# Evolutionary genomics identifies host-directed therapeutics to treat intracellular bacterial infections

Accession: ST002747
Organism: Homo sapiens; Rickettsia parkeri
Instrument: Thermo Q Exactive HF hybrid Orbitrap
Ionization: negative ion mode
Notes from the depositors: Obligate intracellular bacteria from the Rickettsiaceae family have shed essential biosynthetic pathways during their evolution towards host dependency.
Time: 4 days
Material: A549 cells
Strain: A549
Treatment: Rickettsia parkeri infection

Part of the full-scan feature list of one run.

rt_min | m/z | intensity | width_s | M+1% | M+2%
7.08 | 953.6955 | 8.1e5 | 8 | - | -
7.08 | 1055.7331 | 5.9e5 | 5 | 67 | 28
7.08 | 913.6134 | 3.3e5 | 5 | 55 | -
7.08 | 875.7062 | 2.1e5 | 5 | - | -
7.08 | 786.5021 | 2.1e5 | 8 | 65 | -
7.08 | 764.3990 | 2.0e5 | 5 | - | -
7.08 | 834.6064 | 1.8e5 | 5 | - | -
7.08 | 1591.2514 | 1.7e5 | 4 | 85 | 54
7.09 | 727.5533 | 7.1e5 | 4 | - | -
7.09 | 662.5012 | 2.4e5 | 5 | - | -
7.09 | 659.5265 | 1.6e6 | 4 | 60 | 20
7.09 | 645.5107 | 9.8e5 | 5 | 46 | -
7.09 | 713.5370 | 6.2e5 | 4 | 46 | -
7.10 | 642.5114 | 3.4e5 | 5 | 51 | -
7.10 | 792.5933 | 2.1e5 | 4 | - | -
7.11 | 663.5213 | 1.4e6 | 4 | 43 | -
7.11 | 954.6993 | 4.4e5 | 8 | - | -
7.11 | 301.7951 | 3.7e5 | 4 | - | -
7.12 | 797.6510 | 1.7e6 | 6 | - | -
7.12 | 685.5418 | 7.6e5 | 5 | - | -
7.12 | 671.5262 | 4.5e5 | 4 | 51 | -
7.12 | 690.6046 | 2.8e5 | 5 | 59 | -
7.12 | 316.1040 | 2.5e5 | 35 | - | -
7.12 | 676.5893 | 2.3e5 | 5 | - | -
7.12 | 721.6195 | 4.1e5 | 5 | 32 | -
7.12 | 680.5837 | 3.1e5 | 5 | - | -
7.12 | 1030.7415 | 2.7e5 | 5 | 90 | -
7.13 | 939.6801 | 7.7e5 | 8 | - | -
7.13 | 771.6314 | 7.1e5 | 5 | - | -
7.13 | 706.6004 | 5.2e5 | 4 | 37 | -
7.13 | 668.5261 | 1.9e5 | 4 | - | -
7.13 | 688.5475 | 1.8e5 | 7 | - | -
7.14 | 828.6615 | 1.2e6 | 5 | 37 | 12
7.14 | 660.5941 | 5.6e5 | 4 | 44 | -
7.14 | 529.6917 | 2.7e5 | 4 | 55 | -
7.14 | 925.6676 | 2.6e5 | 8 | 55 | -
7.14 | 840.4147 | 2.2e5 | 4 | 69 | -
7.14 | 830.6063 | 2.1e5 | 4 | - | -
7.14 | 720.6160 | 8.4e5 | 6 | - | -
7.14 | 702.3812 | 8.3e5 | 5 | 40 | -
7.14 | 694.6011 | 5.0e5 | 6 | 51 | -
7.14 | 1567.2509 | 4.8e5 | 5 | 72 | 44
7.14 | 634.5784 | 4.1e5 | 5 | 61 | -
7.14 | 854.4310 | 2.7e5 | 5 | - | -
7.14 | 529.2510 | 2.3e5 | 4 | - | -
7.15 | 772.6372 | 3.3e5 | 5 | - | -
7.15 | 529.6838 | 3.1e5 | 4 | 49 | -
7.16 | 731.5790 | 1.5e6 | 7 | 36 | -
7.16 | 686.5382 | 1.3e6 | 6 | 49 | -
7.16 | 848.6442 | 9.0e5 | 5 | 68 | 21
7.16 | 784.5871 | 4.5e5 | 12 | 64 | -
7.16 | 927.6804 | 3.7e5 | 5 | - | -
7.16 | 449.4361 | 3.3e5 | 6 | - | -
7.16 | 706.3561 | 1.9e5 | 5 | - | -
7.17 | 913.6649 | 4.3e5 | 4 | 52 | -
7.17 | 836.5794 | 2.6e5 | 4 | 44 | -
7.17 | 774.5877 | 2.1e5 | 5 | - | -
7.17 | 242.1759 | 2.0e5 | 43 | - | -
7.17 | 759.4029 | 1.9e5 | 4 | - | -
7.17 | 697.5742 | 8.5e5 | 3 | 52 | -
7.17 | 530.4191 | 2.0e5 | 4 | - | -
7.17 | 1580.2424 | 1.9e5 | 10 | - | -
7.18 | 776.4188 | 7.6e5 | 5 | 41 | -
7.18 | 762.4025 | 6.2e5 | 5 | 42 | -
7.18 | 882.6590 | 4.9e5 | 7 | - | -
7.18 | 779.3932 | 3.1e5 | 3 | 54 | -
7.18 | 670.5557 | 2.8e5 | 3 | - | -
7.19 | 883.6977 | 1.0e6 | 7 | - | -
7.19 | 898.6563 | 7.9e5 | 8 | 53 | -
7.19 | 886.6955 | 4.5e5 | 5 | - | -
7.19 | 301.7864 | 3.2e5 | 3 | - | -
7.19 | 1554.2279 | 1.9e5 | 6 | 119 | 101
7.19 | 943.6464 | 1.8e5 | 5 | - | -
7.19 | 877.6283 | 1.7e5 | 8 | - | -
7.20 | 769.6245 | 5.3e5 | 6 | - | -
7.20 | 743.6156 | 4.4e5 | 5 | 60 | 17
7.20 | 868.6438 | 2.7e5 | 5 | 57 | -
7.21 | 942.6407 | 2.9e5 | 6 | - | -
7.21 | 634.4082 | 2.0e5 | 4 | 38 | -
7.22 | 941.6794 | 2.5e5 | 7 | - | -
7.22 | 740.6420 | 2.0e5 | 4 | - | -
7.22 | 912.6382 | 1.8e5 | 3 | - | -
7.22 | 627.5213 | 6.8e5 | 5 | 39 | 18
7.22 | 603.4769 | 2.6e5 | 4 | 26 | -
7.23 | 770.6276 | 3.3e5 | 6 | - | -
7.23 | 613.5050 | 3.0e5 | 5 | 41 | -
7.23 | 956.6592 | 2.6e5 | 7 | - | -
7.24 | 834.6247 | 1.4e6 | 7 | 57 | 49
7.24 | 940.6776 | 5.4e5 | 7 | - | -
7.24 | 767.5801 | 3.0e5 | 5 | - | -
7.26 | 982.6725 | 3.3e5 | 7 | - | -
7.26 | 968.6551 | 2.8e5 | 12 | - | -
7.26 | 1081.7483 | 2.4e5 | 12 | - | -
7.27 | 796.5874 | 1.2e6 | 5 | 52 | -
7.27 | 875.6898 | 5.2e5 | 3 | - | -
7.27 | 883.6551 | 2.6e5 | 7 | - | -
7.27 | 976.7029 | 2.3e5 | 6 | 75 | -
7.27 | 878.6658 | 1.8e5 | 3 | - | -
7.28 | 981.7177 | 3.8e5 | 9 | - | -
7.28 | 697.5435 | 3.6e5 | 4 | - | -
7.28 | 903.6424 | 3.0e5 | 6 | 53 | -
7.28 | 1180.7946 | 2.8e5 | 5 | 58 | 25
7.28 | 908.6878 | 2.3e5 | 8 | - | -
7.28 | 792.5920 | 2.0e5 | 5 | 76 | -
7.28 | 833.6505 | 1.7e5 | 5 | - | -
7.28 | 690.6038 | 2.5e5 | 4 | 46 | -
7.28 | 810.6033 | 2.4e5 | 11 | 53 | -
7.28 | 777.5936 | 2.3e5 | 8 | - | -
7.28 | 894.6200 | 2.2e5 | 7 | 54 | -
7.28 | 1008.6881 | 2.1e5 | 4 | - | -
7.28 | 732.5443 | 2.1e5 | 7 | - | -
7.29 | 910.6996 | 5.3e5 | 8 | 77 | -
7.29 | 626.5483 | 4.5e5 | 18 | - | -
7.29 | 660.5942 | 4.1e5 | 6 | - | -
7.29 | 845.6115 | 3.2e5 | 10 | - | -
7.29 | 929.6590 | 1.9e5 | 5 | - | -
7.29 | 445.2604 | 1.9e5 | 15 | - | -
7.29 | 830.6056 | 1.8e5 | 2 | - | -
7.29 | 266.1513 | 1.8e5 | 10 | - | -
7.30 | 927.6909 | 1.4e6 | 8 | - | -
7.30 | 913.6750 | 1.2e6 | 8 | 42 | -
7.30 | 610.5793 | 8.6e5 | 5 | 46 | -
7.30 | 698.5769 | 8.3e5 | 5 | - | -
7.30 | 966.6877 | 7.8e5 | 5 | 59 | -
7.30 | 297.1529 | 5.2e5 | 9 | 28 | -
7.30 | 681.5564 | 4.9e5 | 5 | - | -
7.30 | 675.3909 | 3.0e5 | 10 | 59 | -
7.30 | 969.6610 | 2.8e5 | 12 | 39 | -
7.30 | 712.5551 | 2.7e5 | 7 | - | -
7.30 | 326.1874 | 2.4e5 | 9 | - | -
7.30 | 938.6544 | 2.3e5 | 4 | - | -
7.30 | 716.5582 | 2.1e5 | 16 | - | -
7.30 | 983.6770 | 2.0e5 | 9 | - | -
7.30 | 748.3671 | 1.9e5 | 5 | - | -
7.30 | 982.7233 | 1.9e5 | 11 | - | -
7.30 | 473.2825 | 1.8e5 | 11 | - | -
7.31 | 696.5719 | 9.4e5 | 5 | - | -
7.31 | 720.6165 | 7.9e5 | 6 | 47 | 22
7.31 | 670.5554 | 6.4e5 | 4 | - | -
7.31 | 863.6435 | 6.2e5 | 11 | 37 | -
7.31 | 596.5643 | 5.3e5 | 5 | 41 | -
7.31 | 693.5802 | 3.8e5 | 5 | - | -
7.31 | 353.2001 | 3.1e5 | 9 | - | -
7.31 | 733.5461 | 2.2e5 | 4 | - | -
7.31 | 876.6812 | 4.8e5 | 5 | 42 | -
7.31 | 867.6684 | 4.2e5 | 6 | - | -
7.31 | 832.6449 | 3.1e5 | 7 | - | -
7.31 | 593.5639 | 2.9e5 | 5 | - | -
7.31 | 598.5169 | 2.6e5 | 11 | - | -
7.32 | 912.6711 | 1.4e6 | 8 | - | -
7.32 | 724.5935 | 1.0e6 | 5 | 36 | -
7.32 | 952.6662 | 5.2e5 | 4 | - | -
7.32 | 955.7122 | 4.9e5 | 6 | - | -
7.32 | 613.5532 | 3.9e5 | 5 | 60 | -
7.32 | 634.5788 | 3.5e5 | 4 | - | -
7.32 | 699.5793 | 2.9e5 | 6 | - | -
7.32 | 994.6746 | 2.2e5 | 7 | 64 | -
7.32 | 948.6864 | 1.9e5 | 6 | - | -
7.33 | 655.5099 | 1.6e6 | 6 | - | -
7.33 | 909.6760 | 4.2e5 | 9 | - | -
7.33 | 301.7865 | 3.4e5 | 8 | - | -
7.33 | 715.5532 | 3.3e5 | 8 | - | -
7.33 | 849.6622 | 2.2e5 | 3 | - | -
7.33 | 672.5552 | 2.0e5 | 4 | - | -
7.33 | 527.4473 | 1.0e6 | 5 | 37 | -
7.33 | 804.5919 | 6.1e5 | 5 | 54 | -
7.33 | 694.6015 | 5.1e5 | 5 | - | -
7.33 | 309.1735 | 4.6e5 | 10 | - | -
7.33 | 850.6685 | 2.8e5 | 4 | - | -
7.33 | 671.5592 | 2.8e5 | 4 | - | -
7.33 | 915.6812 | 2.4e5 | 5 | - | -
7.34 | 265.1479 | 1.3e6 | 8 | - | -
7.34 | 743.5804 | 6.0e5 | 9 | - | -
7.34 | 896.6809 | 3.0e5 | 9 | - | -
7.34 | 671.5272 | 2.8e5 | 5 | 60 | -
7.34 | 1588.2787 | 2.4e5 | 5 | - | -
7.34 | 699.4969 | 1.9e5 | 8 | - | -
7.34 | 633.3436 | 1.8e5 | 11 | - | -
7.35 | 752.3626 | 1.6e6 | 5 | 34 | 10
7.35 | 311.1686 | 1.1e6 | 9 | 25 | -
7.35 | 950.6927 | 9.4e5 | 5 | 64 | -
7.35 | 654.5616 | 9.3e5 | 4 | - | -
7.35 | 742.3338 | 8.4e5 | 5 | 36 | 49
7.35 | 695.5970 | 8.1e5 | 5 | 38 | -
7.35 | 236.1051 | 6.0e5 | 55 | - | -
7.35 | 936.6755 | 5.8e5 | 6 | 74 | -
7.35 | 685.5420 | 5.6e5 | 5 | - | -
7.35 | 1007.7338 | 5.5e5 | 6 | 49 | 31
7.35 | 928.6941 | 4.7e5 | 8 | - | -
7.35 | 799.6655 | 4.5e5 | 5 | 53 | -
7.35 | 618.5831 | 4.5e5 | 4 | 42 | -
7.35 | 749.3636 | 4.2e5 | 5 | 68 | -
7.35 | 892.7017 | 3.2e5 | 6 | 72 | -
7.35 | 956.7128 | 2.7e5 | 6 | - | -
7.35 | 866.3403 | 2.7e5 | 6 | - | -
7.35 | 708.6133 | 2.0e5 | 4 | - | -
7.35 | 723.5603 | 2.0e5 | 7 | - | -
7.35 | 397.2263 | 1.8e5 | 10 | - | -
7.36 | 664.5896 | 1.6e6 | 4 | 50 | 20
7.36 | 325.1842 | 1.1e6 | 10 | - | -
